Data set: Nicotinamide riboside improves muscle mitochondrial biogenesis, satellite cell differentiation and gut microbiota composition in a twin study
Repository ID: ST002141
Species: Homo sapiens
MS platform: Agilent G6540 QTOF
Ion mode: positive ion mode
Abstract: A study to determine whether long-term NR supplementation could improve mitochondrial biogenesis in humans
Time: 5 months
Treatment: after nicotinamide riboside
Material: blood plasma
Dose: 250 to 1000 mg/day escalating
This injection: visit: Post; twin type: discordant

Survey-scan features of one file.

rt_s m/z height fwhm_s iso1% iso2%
211 251.152 3.8e2 4 - -
212 276.196 1.1e3 32 - -
212 496.342 9.4e2 12 - -
212 366.373 9.1e2 7 - -
212 558.489 5.8e2 7 - -
212 184.047 5.6e2 5 - -
212 392.648 4.6e2 6 - -
212 381.339 4.6e2 14 - -
212 1004.076 4.2e2 5 - -
212 786.202 4.1e2 9 - -
213 271.971 1.0e3 4 - -
213 269.975 1.0e3 4 - -
213 513.419 8.6e2 35 - -
213 464.191 8.0e2 7 - -
213 346.132 7.9e2 6 - -
213 758.568 6.8e2 7 - -
213 435.272 6.1e2 6 - -
213 1006.076 5.6e2 5 - -
213 994.102 5.5e2 7 - -
213 520.337 5.0e2 10 - -
213 115.087 4.2e2 4 - -
213 506.215 4.2e2 7 - -
213 283.008 1.8e3 4 - -
213 273.738 8.5e2 8 - -
213 547.399 7.1e2 6 - -
213 260.071 6.4e2 6 - -
213 594.159 6.0e2 6 - -
213 334.306 5.8e2 7 - -
213 990.100 5.7e2 7 - -
213 344.227 5.5e2 7 - -
213 1008.074 5.2e2 5 - -
213 992.098 4.9e2 7 - -
213 996.092 4.3e2 8 - -
213 209.201 4.1e2 5 - -
213 878.507 3.8e2 6 - -
214 336.324 1.8e3 12 35 -
214 203.067 6.2e2 9 - -
214 546.508 5.8e2 12 - -
214 277.731 5.3e2 9 - -
214 435.178 5.3e2 9 - -
214 290.905 5.2e2 5 - -
214 219.068 5.1e2 12 - -
214 396.647 4.9e2 14 - -
214 109.076 4.7e2 17 - -
214 482.559 4.4e2 4 - -
214 522.354 4.4e2 13 - -
214 369.385 4.1e2 10 - -
214 595.162 4.0e2 5 - -
214 616.448 3.9e2 12 - -
214 285.006 1.7e3 4 - -
214 312.156 1.0e3 7 - -
214 114.064 7.1e2 14 - -
214 364.141 7.0e2 12 - -
214 262.164 6.7e2 8 - -
214 256.175 5.4e2 10 - -
214 615.088 4.8e2 6 - -
214 760.583 4.8e2 15 - -
214 759.573 4.3e2 5 - -
214 292.903 4.2e2 4 - -
214 498.400 4.0e2 11 - -
214 694.373 4.0e2 5 - -
214 310.132 3.9e2 9 - -
214 484.408 3.8e2 8 - -
214 243.211 3.8e2 4 - -
215 116.891 1.5e3 7 - -
215 408.178 1.0e3 9 - -
215 136.112 9.0e2 39 - -
215 497.423 7.9e2 12 - -
215 675.676 7.7e2 7 - -
215 604.385 7.6e2 6 - -
215 195.184 6.8e2 10 - -
215 322.714 5.8e2 13 - -
215 322.962 5.2e2 5 - -
215 281.001 5.0e2 5 - -
215 840.640 4.8e2 7 - -
215 354.344 4.8e2 9 - -
215 252.808 4.6e2 6 - -
215 200.129 4.5e2 4 - -
215 191.073 4.5e2 7 - -
215 542.512 4.4e2 12 - -
215 101.060 4.3e2 8 - -
215 473.226 3.7e2 6 - -
216 439.383 1.7e3 42 - -
216 275.735 1.1e3 5 - -
216 196.023 8.8e2 9 - -
216 468.580 7.3e2 10 - -
216 226.181 6.8e2 7 - -
216 199.129 5.8e2 5 - -
216 815.716 5.7e2 4 - -
216 297.243 5.3e2 10 - -
216 242.224 5.2e2 4 - -
216 817.711 5.0e2 13 - -
216 338.145 4.7e2 5 - -
216 263.093 4.5e2 4 - -
216 319.284 4.2e2 13 - -
216 821.704 4.0e2 9 - -
216 484.392 3.8e2 7 - -
216 376.297 1.5e3 11 - -
216 210.161 6.9e2 12 - -
216 243.133 6.6e2 13 - -
